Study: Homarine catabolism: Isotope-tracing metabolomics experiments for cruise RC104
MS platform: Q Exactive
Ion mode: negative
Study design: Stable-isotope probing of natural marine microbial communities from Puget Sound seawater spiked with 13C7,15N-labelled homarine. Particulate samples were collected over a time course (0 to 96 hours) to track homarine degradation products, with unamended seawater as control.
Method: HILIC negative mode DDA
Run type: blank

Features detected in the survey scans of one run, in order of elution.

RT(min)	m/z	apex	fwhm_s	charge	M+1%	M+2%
11.42	123.901	4.4e4	51	-	-	-
11.42	143.914	2.2e4	17	-	-	-
11.42	129.054	1.7e4	46	-	-	-
11.42	135.960	1.3e4	6	-	-	-
11.42	178.814	1.2e4	9	-	-	-
11.42	100.003	1.1e4	54	-	-	-
11.42	298.903	1.1e4	39	-	-	-
11.45	114.900	2.1e4	27	-	-	-
11.45	261.913	1.9e4	19	-	-	-
11.45	212.124	1.5e4	9	-	-	-
11.45	158.955	1.2e4	33	-	-	-
11.45	82.048	1.2e4	29	-	-	-
11.45	192.975	1.2e4	55	-	-	-
11.47	194.905	1.2e4	13	-	-	-
11.49	71.012	2.8e4	47	-	-	-
11.49	90.932	2.5e4	40	-	-	-
11.49	212.026	1.6e4	38	-	-	-
11.49	212.361	1.1e4	9	-	-	-
11.49	289.958	1.1e4	6	-	-	-
11.52	96.983	2.2e4	25	-	-	-
11.52	136.862	2.0e4	6	-	-	-
11.52	94.985	1.4e4	57	-	-	-
11.52	78.965	1.1e4	10	-	-	-
11.54	121.028	7.2e4	10	-	-	-
11.54	61.017	6.5e4	7	-	-	-
11.54	134.959	6.1e4	84	1	13	-
11.54	94.963	3.8e4	6	-	-	-
11.54	173.045	3.1e4	22	-	-	-
11.54	61.003	1.6e4	25	-	-	-
11.54	94.912	1.6e4	27	-	-	-
11.54	94.973	1.4e4	33	-	-	-
11.54	206.162	1.4e4	53	-	-	-
11.54	74.988	1.1e4	50	-	-	-
11.54	289.907	1.1e4	6	-	-	-
11.56	157.997	1.6e4	29	-	-	-
11.57	157.051	3.3e4	11	-	-	-
11.57	159.066	2.2e4	9	-	-	-
11.57	262.912	1.3e4	17	-	-	-
11.57	287.898	1.1e4	6	-	-	-
11.59	211.278	4.1e4	11	-	-	-
